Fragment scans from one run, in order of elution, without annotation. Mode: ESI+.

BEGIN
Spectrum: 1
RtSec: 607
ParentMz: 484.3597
# m/z  I
185.1174  0.10
191.9942  0.05
203.0809  0.06
203.1313  0.11
207.1148  0.28
220.1117  1.00
221.1175  0.16
243.2100  0.07
246.1856  0.13
247.1898  0.13
286.2145  0.10
297.1142  0.06
320.2999  0.07
327.2516  0.10
340.3035  0.09
352.2723  0.08
464.3873  0.80
465.3954  0.37
466.3995  0.10
481.2585  0.06
482.4751  0.06
484.3565  0.12
END

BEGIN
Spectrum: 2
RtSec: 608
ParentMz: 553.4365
# m/z  I
173.1298  0.04
175.1099  0.05
175.1435  0.03
191.1449  1.00
192.1457  0.21
206.1649  0.04
220.1143  0.05
262.2575  0.05
282.2775  0.05
288.1548  0.03
296.3115  0.03
299.2586  0.06
313.2711  0.10
325.2862  0.03
327.2909  0.03
472.3292  0.04
537.3106  0.03
538.4878  0.03
550.5158  0.05
550.6252  0.10
551.5367  0.04
551.6329  0.08
END

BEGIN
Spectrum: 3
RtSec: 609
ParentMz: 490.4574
# m/z  I
182.1902  0.07
198.1995  0.02
247.2422  0.03
252.2334  0.06
265.2520  0.03
282.2808  0.09
283.2862  0.04
284.2950  1.00
285.2969  0.21
364.3577  0.63
365.3608  0.19
366.3592  0.04
420.4208  0.52
421.4245  0.23
488.4180  0.03
490.4585  0.10
END

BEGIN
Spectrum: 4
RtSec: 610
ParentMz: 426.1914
# m/z  I
161.0880  0.08
175.1492  0.12
259.2047  0.10
281.1758  0.09
287.0771  0.09
300.0522  0.14
312.1914  0.13
314.0662  0.72
314.1793  0.12
315.0676  0.15
316.0645  0.14
346.1495  0.09
356.1114  1.00
357.1194  0.17
367.2665  0.08
368.2629  0.09
368.3846  0.12
370.1247  0.20
371.3102  0.09
424.3190  0.59
424.3613  0.18
426.1895  0.60
END

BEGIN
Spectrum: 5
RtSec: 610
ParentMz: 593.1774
# m/z  I
310.3093  0.09
311.3145  0.03
314.0643  0.05
336.3247  0.03
356.1110  0.13
370.1296  0.06
371.1317  0.02
426.1909  1.00
427.1966  0.24
428.1930  0.10
END

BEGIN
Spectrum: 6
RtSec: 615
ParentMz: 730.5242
# m/z  I
185.1321  0.06
193.0847  0.15
211.0574  0.07
219.0642  0.06
221.0801  0.06
237.0772  0.18
239.0930  0.36
240.0944  0.06
257.1030  0.26
276.1160  0.06
308.2953  0.12
362.0596  0.07
394.4019  0.14
448.2299  0.18
591.5349  0.38
592.5290  0.16
593.5424  0.06
607.3969  0.07
618.3928  0.10
726.5904  0.07
728.5032  0.20
730.5241  1.00
END

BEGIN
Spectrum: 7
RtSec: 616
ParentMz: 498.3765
# m/z  I
179.0770  0.08
188.1174  0.10
207.1154  1.00
208.1194  0.19
226.2174  0.10
240.2435  0.11
241.1030  0.19
244.0959  0.08
253.2492  0.11
260.2031  0.15
268.2823  0.09
270.1688  0.08
291.0266  0.10
310.3102  0.13
311.1966  0.10
331.2139  0.08
351.2985  0.11
367.2576  0.11
452.4285  0.08
495.4703  0.19
495.5189  0.08
496.4742  0.12
END

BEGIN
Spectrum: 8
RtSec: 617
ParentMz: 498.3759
# m/z  I
169.1035  0.06
206.0995  0.05
207.1160  1.00
208.1226  0.14
208.1495  0.05
223.1157  0.14
224.1953  0.05
241.1123  0.06
261.2225  0.08
267.2749  0.05
268.2628  0.05
282.0289  0.06
283.2863  0.08
285.2874  0.06
291.0392  0.05
397.3677  0.08
436.3699  0.05
495.4614  0.08
496.3906  0.09
496.4659  0.05
496.4928  0.08
498.3756  0.06
END

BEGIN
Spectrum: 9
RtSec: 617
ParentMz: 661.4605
# m/z  I
185.1288  0.26
187.0746  0.20
209.0940  0.18
215.0452  0.64
219.1752  0.17
220.1665  0.20
223.0784  0.32
225.0911  1.00
226.0926  0.22
227.1045  0.35
239.1073  0.16
251.1084  0.71
306.1602  0.19
317.1880  0.27
319.1705  0.88
495.2617  0.27
495.3471  0.17
509.4599  0.19
521.4508  0.17
643.4388  0.18
658.5557  0.16
661.4561  0.17
END

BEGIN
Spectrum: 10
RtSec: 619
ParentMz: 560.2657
# m/z  I
175.0124  0.13
183.9901  0.11
199.9625  0.16
201.0331  1.00
226.1494  0.10
231.1753  0.13
236.1770  0.11
247.2096  0.10
264.1679  0.10
279.0802  0.21
279.9315  0.33
280.0794  0.10
281.0897  0.11
281.1473  0.10
310.2275  0.11
356.1203  0.12
356.2318  0.10
395.3251  0.10
449.1399  0.12
544.4978  0.12
557.4730  0.31
560.2711  0.48
END

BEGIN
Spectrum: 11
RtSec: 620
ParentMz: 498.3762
# m/z  I
167.9883  0.02
207.1174  1.00
208.1206  0.23
209.1634  0.02
213.1257  0.02
239.0901  0.04
241.1031  0.12
496.4579  0.05
496.4949  0.02
498.3754  0.04
END

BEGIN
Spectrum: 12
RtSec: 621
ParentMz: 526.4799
# m/z  I
256.2233  0.19
257.2343  0.07
270.2416  1.00
271.2477  0.12
278.2491  0.04
282.2906  0.04
284.2560  0.68
286.2601  0.04
288.2594  0.06
298.2723  0.09
299.2849  0.08
302.2716  0.05
306.2316  0.03
312.2897  0.05
325.1464  0.04
330.2981  0.06
360.3707  0.04
427.2559  0.04
433.2857  0.04
490.4446  0.04
508.4715  0.04
524.5225  0.06
END

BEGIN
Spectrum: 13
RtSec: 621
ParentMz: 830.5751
# m/z  I
183.1228  0.03
244.1596  0.02
277.1097  0.03
288.1608  0.04
296.1153  0.03
309.1324  0.02
316.1552  0.05
334.1682  0.11
335.1720  0.03
352.1782  0.04
353.1742  0.07
471.2799  0.03
658.4337  0.03
710.5159  0.03
718.4372  0.02
719.4886  0.03
768.5369  0.04
770.5515  0.14
771.5586  0.08
827.6743  0.03
828.5521  0.08
830.5761  1.00
END

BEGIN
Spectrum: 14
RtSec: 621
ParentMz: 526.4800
# m/z  I
177.1663  0.04
209.1399  0.03
256.2282  0.31
257.2291  0.09
270.2438  1.00
271.2510  0.16
272.2547  0.03
284.2568  0.58
285.2599  0.06
286.0902  0.03
286.2634  0.08
288.2555  0.08
298.2736  0.12
312.2863  0.05
313.2822  0.04
327.2887  0.03
491.4064  0.04
507.4189  0.04
508.4717  0.03
524.4125  0.04
524.5038  0.04
526.4871  0.07
END

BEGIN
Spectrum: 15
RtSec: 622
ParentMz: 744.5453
# m/z  I
210.1049  0.04
225.0971  0.04
241.0888  0.07
251.0924  0.16
253.1087  0.06
269.1010  0.04
279.2695  0.06
291.1394  0.08
308.1479  0.10
309.1537  0.12
323.2160  0.05
572.3948  0.08
603.5374  0.47
604.5406  0.23
630.3931  0.06
632.4193  0.05
666.5352  0.08
667.5438  0.06
684.5197  0.14
741.5009  0.26
742.5052  0.26
744.5406  1.00
END

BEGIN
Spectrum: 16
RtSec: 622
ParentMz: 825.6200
# m/z  I
199.1419  0.04
242.1520  0.07
260.1604  0.05
270.1454  0.08
288.1575  0.12
306.1704  0.28
307.1729  0.07
316.1536  0.14
332.1556  0.10
334.1645  1.00
335.1678  0.24
352.1788  0.65
352.2464  0.06
353.1821  0.15
480.3405  0.09
482.3143  0.04
498.3424  0.06
582.4870  0.05
593.4227  0.05
650.4850  0.05
719.5151  0.05
822.6319  0.04
END

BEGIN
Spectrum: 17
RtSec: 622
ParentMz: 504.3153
# m/z  I
167.9925  0.12
168.9919  0.06
169.9918  0.06
209.1098  0.03
242.2836  0.03
253.2403  0.03
254.2456  0.04
268.2999  0.11
298.3098  0.10
299.3271  0.03
338.3434  0.04
376.2131  0.58
377.2188  0.24
378.2193  0.18
404.2064  1.00
404.2806  0.03
405.2106  0.33
406.2071  0.17
406.4088  0.04
422.4352  0.03
435.4366  0.04
450.4627  0.03
END

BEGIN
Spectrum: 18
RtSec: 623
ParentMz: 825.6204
# m/z  I
242.1540  0.12
260.1735  0.08
270.1541  0.09
288.1605  0.09
289.1640  0.08
306.1736  0.11
316.1630  0.09
317.1538  0.09
332.1510  0.09
334.1654  1.00
335.1683  0.22
335.1959  0.10
350.1666  0.13
352.1764  0.94
353.1781  0.34
370.1948  0.08
390.2051  0.08
418.1958  0.09
498.3411  0.08
563.4089  0.12
564.4078  0.07
691.4709  0.07
END

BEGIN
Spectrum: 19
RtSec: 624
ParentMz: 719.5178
# m/z  I
201.0509  0.13
238.0780  0.14
308.1488  0.52
321.1635  0.16
327.0748  0.63
356.0698  0.13
453.2177  1.00
454.2226  0.27
467.2326  0.40
498.2791  0.18
549.4830  0.20
577.5189  0.13
579.3636  0.72
580.3649  0.21
593.3735  0.97
594.3771  0.63
716.4153  0.16
716.5436  0.14
717.3935  0.14
717.4533  0.92
717.6254  0.13
719.5152  0.87
END

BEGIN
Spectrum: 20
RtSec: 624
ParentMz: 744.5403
# m/z  I
225.0934  0.02
251.0928  0.05
253.1080  0.08
265.2498  0.03
271.1250  0.03
281.1543  0.03
308.1493  0.11
309.1563  0.09
350.1869  0.03
572.3909  0.04
575.4985  0.04
576.2542  0.04
577.2622  0.03
603.5337  0.21
604.5350  0.08
632.4097  0.05
633.4164  0.03
684.5192  0.23
685.5195  0.06
741.4917  0.05
742.5206  0.19
744.5377  1.00
END

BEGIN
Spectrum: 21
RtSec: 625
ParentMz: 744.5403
# m/z  I
244.1287  0.02
251.0924  0.15
253.1061  0.06
262.1424  0.03
291.1421  0.02
308.1467  0.07
309.1535  0.08
310.1506  0.03
573.3965  0.02
575.4965  0.02
576.2626  0.06
577.2549  0.04
590.5249  0.03
603.5323  0.21
604.5396  0.07
632.4117  0.04
684.5184  0.14
685.5295  0.10
686.5186  0.03
741.4973  0.04
742.5119  0.13
744.5357  1.00
END

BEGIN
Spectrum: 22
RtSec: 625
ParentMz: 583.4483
# m/z  I
179.9935  0.04
183.1208  0.04
191.0107  1.00
191.0736  0.04
192.0153  0.19
193.2398  0.04
219.2122  0.06
247.0710  0.77
248.0749  0.11
252.0799  0.05
266.1826  0.04
282.2888  0.05
322.0786  0.04
327.0793  0.10
364.3983  0.05
382.3301  0.05
439.2053  0.07
454.2265  0.06
565.3444  0.04
580.5507  0.04
581.3624  0.05
581.4791  0.12
END

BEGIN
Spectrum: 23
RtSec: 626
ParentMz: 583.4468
# m/z  I
173.1301  0.03
177.1609  0.04
179.9944  0.03
191.0108  1.00
207.9866  0.05
229.0661  0.04
245.2313  0.03
247.0725  0.68
248.0761  0.11
249.0746  0.03
249.2178  0.04
265.0854  0.05
297.2908  0.04
311.3145  0.03
325.2895  0.03
327.0845  0.03
328.0799  0.03
378.2909  0.03
413.2836  0.03
415.3479  0.03
504.2850  0.03
580.5460  0.04
END

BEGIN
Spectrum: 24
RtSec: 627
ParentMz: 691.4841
# m/z  I
263.1723  0.14
313.2739  0.12
327.0758  0.56
328.0930  0.12
395.3217  0.13
426.1913  0.15
439.2019  0.37
453.2188  0.50
454.2219  0.14
503.3165  0.18
535.4699  0.17
551.3254  0.14
565.3482  0.76
566.3513  0.11
575.5008  0.20
576.5078  0.17
577.5345  0.15
579.3565  0.52
580.3597  0.12
675.4510  0.13
677.4725  0.16
691.4881  1.00
END

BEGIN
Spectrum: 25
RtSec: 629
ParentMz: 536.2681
# m/z  I
197.1405  0.02
225.1296  0.10
239.1503  0.04
252.0517  0.02
261.2221  0.05
282.2769  0.08
295.2087  1.00
296.2135  0.17
297.2064  0.06
313.2198  0.06
314.2221  0.02
369.2834  0.15
370.2934  0.03
371.2789  0.02
533.4642  0.02
533.5482  0.02
534.4719  0.03
END

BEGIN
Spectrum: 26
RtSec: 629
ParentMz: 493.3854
# m/z  I
185.0125  0.04
224.1310  0.04
240.1655  0.03
269.1360  0.28
270.1018  0.05
270.1402  0.08
275.1970  0.03
282.1870  0.04
293.2081  0.03
302.2313  0.03
322.7780  0.03
327.2945  0.03
347.2921  0.03
381.2628  1.00
382.2669  0.17
406.3114  0.05
412.9706  0.04
490.3639  0.03
490.4446  0.09
491.4413  0.04
491.4636  0.04
493.3843  0.56
END

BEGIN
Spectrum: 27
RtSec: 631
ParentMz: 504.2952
# m/z  I
167.9945  1.00
168.9972  0.15
177.1664  0.05
185.0027  0.04
192.1351  0.11
204.1418  0.09
217.0873  0.05
221.2301  0.04
224.2439  0.04
243.2061  0.04
245.2227  0.05
263.2385  0.28
265.0512  0.04
284.2956  0.18
305.2409  0.05
406.7936  0.04
414.3730  0.25
415.3771  0.09
422.3721  0.04
501.5232  0.04
502.2562  0.04
502.4319  0.10
END

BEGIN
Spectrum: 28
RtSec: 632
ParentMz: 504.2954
# m/z  I
167.9938  1.00
169.9928  0.18
193.1604  0.07
221.2269  0.07
233.1359  0.06
245.2274  0.47
263.2372  0.14
265.1995  0.06
284.3014  0.08
285.3402  0.06
289.0034  0.06
292.2706  0.06
304.1234  0.07
343.2305  0.06
402.2888  0.08
406.2513  0.06
409.2764  0.06
415.3799  0.06
431.4615  0.06
438.3750  0.07
501.3300  0.06
502.4333  0.09
END

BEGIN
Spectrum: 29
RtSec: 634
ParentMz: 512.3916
# m/z  I
175.0150  0.08
176.0295  0.09
199.1570  0.11
203.1842  0.12
207.1167  1.00
207.1741  0.11
215.0655  0.10
215.1802  0.09
223.1105  0.08
229.2006  0.13
233.1870  0.09
241.1059  0.22
267.2135  0.11
282.2777  0.08
300.1641  0.10
301.2402  0.09
303.1741  0.08
352.0934  0.08
384.2719  0.12
390.3709  0.09
474.3889  0.08
499.1621  0.11
END

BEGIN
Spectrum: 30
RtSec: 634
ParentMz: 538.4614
# m/z  I
175.1436  0.11
187.1669  0.12
197.1330  0.12
208.1258  0.11
243.1468  0.16
261.1775  0.11
261.2180  0.17
273.2714  0.17
282.2887  0.19
283.2826  0.13
295.2083  1.00
296.2097  0.18
297.2066  0.14
299.0636  0.14
302.1951  0.12
303.2363  0.13
304.2157  0.14
313.2246  0.25
369.2848  0.22
517.3334  0.12
522.4043  0.28
536.4739  0.11
END

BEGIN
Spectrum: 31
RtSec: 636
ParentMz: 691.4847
# m/z  I
181.0776  0.12
189.0511  0.10
327.0829  0.34
378.2983  0.11
385.3248  0.10
393.3598  0.11
439.2013  0.22
453.2192  0.90
454.2220  0.12
535.4679  0.15
536.4673  0.13
551.3313  0.11
565.3461  1.00
566.3453  0.33
567.3487  0.17
575.5048  0.10
577.5236  0.12
579.3604  0.39
580.3660  0.40
677.4669  0.13
689.5273  0.15
691.4800  0.82
END

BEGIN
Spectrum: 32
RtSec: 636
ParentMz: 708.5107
# m/z  I
191.1819  0.05
265.0831  0.05
267.1038  0.13
327.0783  0.09
336.2108  0.05
439.1978  0.14
453.2175  0.14
454.2199  0.09
474.3130  0.05
548.3995  0.05
550.4081  0.06
564.3356  0.05
565.3407  0.45
566.3448  0.23
579.3633  0.32
594.3959  0.11
691.4829  1.00
692.4902  0.36
693.4842  0.11
705.5187  0.06
706.4584  0.06
706.5226  0.41
END

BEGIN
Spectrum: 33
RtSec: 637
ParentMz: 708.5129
# m/z  I
201.1703  0.06
228.0738  0.08
327.0766  0.10
395.3000  0.08
439.2041  0.17
453.2214  0.19
454.2276  0.08
550.4131  0.13
565.3424  0.66
566.3422  0.25
567.3412  0.07
579.3627  0.36
580.3664  0.21
581.2968  0.06
594.3951  0.09
604.4614  0.06
691.4854  1.00
692.4873  0.65
693.4924  0.23
694.4935  0.06
706.5197  0.48
706.5900  0.07
END

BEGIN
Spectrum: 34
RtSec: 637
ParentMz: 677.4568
# m/z  I
167.9955  0.14
187.1488  0.14
199.1457  0.08
201.0566  0.20
201.1597  0.12
241.0840  0.08
253.0832  0.13
265.0849  0.10
267.0999  0.13
277.0903  0.07
279.0969  0.16
279.1393  0.09
299.2752  0.09
377.3151  0.18
378.3024  0.11
378.3197  0.12
395.3239  0.21
535.4728  1.00
536.4775  0.33
674.5420  0.08
675.5690  0.09
677.4529  0.10
END

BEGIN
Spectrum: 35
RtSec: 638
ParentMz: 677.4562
# m/z  I
167.9911  0.11
169.9914  0.09
177.0876  0.16
189.1630  0.08
201.1679  0.11
215.1747  0.09
216.0993  0.07
239.0709  0.07
253.0887  0.09
267.1014  0.15
272.2379  0.08
279.1045  0.12
285.2479  0.11
299.2591  0.08
303.1350  0.10
315.1725  0.08
377.3103  0.10
378.3034  0.16
395.3277  0.17
405.1994  0.08
535.4755  1.00
536.4725  0.49
END

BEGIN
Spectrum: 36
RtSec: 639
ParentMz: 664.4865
# m/z  I
196.0903  0.22
215.1754  0.22
219.2387  0.19
225.0926  0.25
263.1034  0.23
267.2103  0.20
276.1656  0.19
288.8041  0.20
351.3065  0.26
367.2019  0.21
369.3071  0.23
383.3280  0.21
388.3340  0.22
407.2567  0.20
411.3658  0.21
495.2612  0.52
496.2687  0.21
522.4920  0.25
523.4760  0.81
524.4717  1.00
661.4595  0.32
662.5807  0.20
END

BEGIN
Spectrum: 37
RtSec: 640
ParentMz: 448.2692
# m/z  I
167.9936  1.00
169.0069  0.11
170.0885  0.16
181.0968  0.11
209.1197  0.13
213.0437  0.14
225.1943  0.11
237.0916  0.09
275.2740  0.11
279.7433  0.06
287.1570  0.08
338.2470  0.08
338.2895  0.05
353.3574  0.11
358.1677  0.10
359.3898  0.09
400.2363  0.12
445.2489  0.07
445.3983  0.07
446.2554  0.05
446.4695  0.11
448.2728  0.43
END

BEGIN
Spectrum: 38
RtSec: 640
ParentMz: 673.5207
# m/z  I
167.9937  0.16
177.0878  1.00
193.1191  0.25
255.2103  0.08
265.1765  0.48
276.0497  0.10
337.2343  0.95
338.2278  0.13
353.2618  0.10
355.2433  0.08
377.3129  0.09
390.3713  0.12
409.2879  0.08
425.3308  0.11
426.3242  0.08
497.3759  0.36
535.4722  0.54
536.4679  0.15
551.3111  0.08
575.5106  0.08
670.4971  0.08
673.5278  0.08
END

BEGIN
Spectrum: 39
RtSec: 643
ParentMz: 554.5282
# m/z  I
183.1109  0.07
204.0022  0.09
223.0629  0.06
224.0618  0.06
225.0423  0.12
246.1849  0.07
253.0804  0.06
268.9704  0.08
284.0292  0.06
293.1911  0.07
306.1318  0.06
355.0664  0.07
359.3020  0.07
362.3369  0.06
390.3764  0.08
411.9385  0.05
414.3759  0.07
475.2197  0.05
482.9915  0.07
551.6453  0.11
552.5557  0.08
554.5258  1.00
END

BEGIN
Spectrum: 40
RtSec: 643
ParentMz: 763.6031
# m/z  I
237.2224  0.06
282.0562  0.08
305.0988  0.08
309.2795  0.17
310.2851  0.08
331.1156  0.06
381.1362  0.07
401.2262  0.11
403.1203  0.06
415.2463  0.10
456.3076  0.06
527.3696  0.08
541.3892  0.10
575.5023  0.18
576.5106  0.16
579.3672  0.07
604.5349  0.13
605.5547  0.12
703.4873  0.10
705.5101  0.11
760.5814  0.08
763.6066  1.00
END

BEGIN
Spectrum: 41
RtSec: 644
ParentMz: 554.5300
# m/z  I
207.9897  0.07
223.0644  0.16
239.2829  0.07
256.2628  0.22
305.2532  0.08
312.0886  0.11
324.2642  0.07
357.0633  0.07
364.1511  0.07
385.3745  0.10
390.1893  0.07
391.3283  0.07
396.2871  0.07
470.4352  0.09
493.5164  0.07
506.2482  0.10
513.3982  0.11
551.5078  0.08
551.6414  0.09
552.5095  0.09
552.6276  0.15
554.5299  1.00
END

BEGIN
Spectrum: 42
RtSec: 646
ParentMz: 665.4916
# m/z  I
183.0813  0.16
187.0644  0.13
195.0868  0.14
199.0720  0.16
213.0860  0.13
243.0788  0.23
251.1089  0.30
257.2245  0.13
268.2584  0.14
279.0801  0.19
294.1577  0.12
299.2617  0.14
325.1783  0.12
333.2941  0.16
370.3119  0.14
396.4286  0.19
397.1494  0.14
467.2409  0.45
523.4896  0.27
537.3156  1.00
538.3239  0.14
663.4771  0.16
END

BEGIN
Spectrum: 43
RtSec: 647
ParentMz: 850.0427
# m/z  I
251.1042  0.08
278.9733  0.05
287.0199  0.09
355.0667  0.16
406.2079  0.08
453.4022  0.04
471.3736  0.06
476.2919  0.05
493.3726  0.10
495.2718  0.05
564.3337  0.09
583.9623  0.06
595.3081  0.06
597.4876  0.08
676.4728  0.07
807.9950  1.00
809.0176  0.09
810.0107  0.08
END

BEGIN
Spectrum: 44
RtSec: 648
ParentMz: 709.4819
# m/z  I
204.0941  0.08
253.0828  0.09
271.2061  0.10
396.4138  0.09
399.2693  0.09
439.2194  0.10
453.2316  0.09
463.3779  0.09
482.2567  0.09
537.3073  0.10
565.3349  0.13
566.3473  0.13
579.3563  0.18
580.3708  0.19
581.2988  0.17
583.2903  0.08
594.3998  0.24
691.4895  1.00
692.4863  0.29
693.4814  0.12
706.5143  0.20
707.5257  0.17
END

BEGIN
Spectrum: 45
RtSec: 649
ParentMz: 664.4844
# m/z  I
189.1647  0.39
193.0995  0.20
215.0639  0.19
225.0932  0.36
233.1847  0.21
237.0905  0.44
239.1082  0.30
250.2144  0.21
279.0779  0.29
281.1315  0.23
305.0911  0.25
327.1834  0.23
333.2906  0.21
348.2972  0.21
351.2926  0.22
352.3254  0.23
370.3345  0.28
519.4413  0.19
523.4677  1.00
524.4851  0.18
537.3049  0.21
538.3088  0.20
END

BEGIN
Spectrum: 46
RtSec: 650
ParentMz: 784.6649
# m/z  I
117.1530  0.03
184.0751  0.05
195.0026  0.02
291.2564  0.02
303.2263  0.03
305.2080  0.02
309.2787  1.00
310.2834  0.18
312.1115  0.04
353.2995  0.04
409.3586  0.03
411.2280  0.02
416.0330  0.04
437.3168  0.04
467.2842  0.03
506.2199  0.04
563.2313  0.03
565.3451  0.03
619.2943  0.03
781.3397  0.03
781.5028  0.05
782.4718  0.03
END

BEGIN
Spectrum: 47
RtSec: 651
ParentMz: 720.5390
# m/z  I
201.0363  0.07
234.1494  0.11
263.2350  0.07
283.2589  0.11
310.3007  0.07
407.3610  0.07
436.2678  0.07
447.3372  0.07
452.3037  0.07
453.2078  0.07
496.2906  0.08
548.3947  0.06
564.4300  0.18
577.3322  0.08
579.3565  0.15
608.4187  0.75
609.4190  0.18
691.4733  0.07
705.5002  0.27
705.5601  0.07
718.6276  0.09
720.5438  1.00
END

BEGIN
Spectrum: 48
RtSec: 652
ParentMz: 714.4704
# m/z  I
213.0599  0.06
215.0458  0.09
245.1888  0.09
257.0853  0.11
282.2786  0.06
283.2642  0.07
309.2841  0.10
310.2599  0.06
342.0413  0.06
433.3298  0.06
504.5096  0.07
553.4326  0.07
628.3534  0.06
633.4400  0.06
694.5045  0.10
695.4904  0.07
695.5139  0.08
696.4933  0.08
701.4677  0.06
711.6420  0.06
712.6802  0.06
714.4615  1.00
END

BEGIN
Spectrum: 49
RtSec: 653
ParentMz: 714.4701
# m/z  I
192.1433  0.07
199.0966  0.07
222.1456  0.07
278.2426  0.06
283.2621  0.22
288.1612  0.07
295.2261  0.06
410.7709  0.06
468.1297  0.07
502.3118  0.08
544.3483  0.07
568.3417  0.07
633.3826  0.09
664.6058  0.07
693.4966  0.07
694.4603  0.09
694.4926  0.09
696.6438  0.07
712.3823  0.06
712.4897  0.07
712.5614  0.06
714.4679  1.00
END

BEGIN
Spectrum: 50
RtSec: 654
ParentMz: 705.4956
# m/z  I
265.2509  0.07
299.0593  0.05
310.3049  0.06
327.0751  0.11
328.0831  0.11
357.0783  0.06
359.0224  0.10
439.2020  0.26
453.2185  0.27
563.5130  0.05
565.3480  0.56
566.3510  0.11
579.3618  0.35
580.3717  0.09
581.2971  0.06
581.3484  0.05
593.3663  0.06
691.4816  1.00
692.4894  0.38
702.5201  0.08
703.4533  0.12
705.4998  0.34
END

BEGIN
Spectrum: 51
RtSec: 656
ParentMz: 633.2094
# m/z  I
193.9946  0.08
202.1450  0.07
210.0912  0.10
211.1070  0.07
229.1591  0.10
231.0790  0.12
243.1703  0.09
262.1866  0.09
340.0792  0.25
354.1011  0.29
355.0962  0.08
376.3207  0.09
396.1475  0.38
410.1646  0.33
411.1625  0.16
412.1466  0.10
466.2270  1.00
467.2212  0.19
468.2190  0.27
576.5013  0.10
631.5892  0.07
633.2099  0.19
END

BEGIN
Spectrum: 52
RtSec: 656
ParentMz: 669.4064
# m/z  I
223.0677  0.21
327.0796  0.65
328.0818  0.25
352.3051  0.31
353.0877  0.45
354.1111  0.24
439.2083  0.53
440.1968  0.40
453.2153  0.42
465.2141  0.47
479.2318  0.37
480.2458  0.26
543.2597  0.46
544.2655  0.22
565.3434  1.00
566.3476  0.25
567.3528  0.27
591.3607  0.35
592.3625  0.68
611.4637  0.22
666.4723  0.22
669.4056  0.41
END

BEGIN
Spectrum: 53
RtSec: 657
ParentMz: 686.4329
# m/z  I
195.0657  0.08
221.0449  0.14
239.0550  1.00
240.0618  0.14
241.0691  0.25
295.1170  0.11
327.0786  0.22
432.1480  0.11
439.2036  0.15
453.2220  0.12
523.4753  0.12
543.2689  0.19
545.4514  0.14
557.2805  0.11
558.2877  0.11
565.3395  0.58
567.3489  0.09
591.3605  0.40
592.3732  0.28
669.4005  0.79
670.4094  0.28
671.4151  0.17
END

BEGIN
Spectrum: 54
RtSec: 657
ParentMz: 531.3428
# m/z  I
167.9953  0.07
197.0773  0.04
208.1173  0.05
213.1829  0.06
239.0877  0.04
251.0421  0.07
252.2033  0.07
264.2724  0.05
270.2299  0.04
299.0425  0.06
365.3700  0.05
367.3890  0.06
388.2633  0.05
404.2453  0.43
405.2499  0.09
432.2416  1.00
433.2474  0.17
433.2841  0.12
434.2514  0.11
512.9972  0.05
529.4613  0.04
529.5099  0.04
END

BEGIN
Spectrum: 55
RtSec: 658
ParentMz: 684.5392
# m/z  I
197.0818  0.17
203.0823  0.09
221.0465  0.55
222.0457  0.11
223.0593  0.12
239.0546  0.97
241.0698  0.59
327.0757  0.10
439.2060  0.11
453.2181  0.16
465.2193  0.24
523.4734  0.19
543.2581  0.18
557.2797  0.16
565.3468  0.47
566.3525  0.09
591.3603  0.31
591.4244  0.09
592.3591  0.09
669.4017  1.00
670.4105  0.27
682.5063  0.08
END

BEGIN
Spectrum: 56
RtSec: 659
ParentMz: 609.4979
# m/z  I
189.0342  0.04
191.1332  0.05
191.1482  0.05
199.9639  0.04
223.0582  0.04
237.1578  0.05
247.2046  1.00
248.2134  0.12
257.2321  0.05
266.9962  0.04
269.2232  0.04
272.2419  0.04
283.2572  0.04
311.2892  0.06
353.0219  0.05
379.3402  0.04
422.2796  0.04
468.3624  0.03
495.4511  0.04
549.4572  0.04
606.4947  0.09
609.4959  0.09
END

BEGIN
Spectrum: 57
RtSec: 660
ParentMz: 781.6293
# m/z  I
197.0441  0.16
244.1340  0.34
246.1490  0.79
252.1211  0.18
274.1448  0.29
290.1376  0.60
291.1392  0.27
307.2562  0.13
308.1405  0.15
309.2762  0.54
310.2862  0.16
316.1192  0.55
318.1324  0.48
336.1451  1.00
337.1458  0.21
373.1077  0.17
390.1899  0.15
625.5138  0.17
672.4543  0.17
691.4834  0.14
778.5336  0.15
779.5602  0.17
END

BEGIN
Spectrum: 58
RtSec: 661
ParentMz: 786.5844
# m/z  I
169.0118  0.06
184.0865  0.05
221.0465  0.05
244.1308  0.05
261.0857  0.05
279.0833  0.05
281.1035  0.10
282.1133  0.06
290.1423  0.05
291.1403  0.07
309.2787  0.15
310.2758  0.08
318.1279  0.06
337.1531  0.05
368.2357  0.05
471.2981  0.05
565.3441  0.07
670.4026  0.05
747.5181  0.05
783.5570  0.10
784.5696  0.27
786.5845  1.00
END

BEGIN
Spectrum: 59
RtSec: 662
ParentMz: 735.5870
# m/z  I
215.1015  0.11
233.1326  0.12
253.0942  0.12
255.2062  0.17
279.1386  0.24
391.2545  1.00
392.2651  0.33
409.2675  0.63
410.2766  0.11
521.3937  0.88
522.3956  0.38
533.2050  0.12
565.3891  0.11
593.3738  0.22
623.4566  0.17
651.5245  0.31
652.5247  0.14
674.5852  0.13
701.4551  0.18
732.4572  0.15
733.4810  0.69
735.5792  0.37
END

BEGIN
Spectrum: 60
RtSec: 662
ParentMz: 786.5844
# m/z  I
216.1216  0.03
246.1507  0.07
247.1586  0.06
271.1089  0.05
279.0878  0.04
281.0992  0.11
282.1175  0.04
283.2611  0.06
287.1537  0.04
291.1403  0.04
307.2678  0.03
309.2783  0.17
336.1415  0.05
337.1558  0.05
351.2175  0.04
429.2897  0.04
516.3310  0.06
703.0638  0.04
705.5014  0.05
783.5648  0.19
784.5689  0.33
786.5839  1.00
END

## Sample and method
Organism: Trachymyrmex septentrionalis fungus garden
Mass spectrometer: maXis
Study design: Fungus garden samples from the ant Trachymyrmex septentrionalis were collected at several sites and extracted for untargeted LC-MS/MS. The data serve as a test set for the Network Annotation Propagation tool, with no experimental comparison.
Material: fungus garden
Extract: dichloromethane/methanol
Method: C18 reversed phase, ESI, maXis Q-TOF
Project: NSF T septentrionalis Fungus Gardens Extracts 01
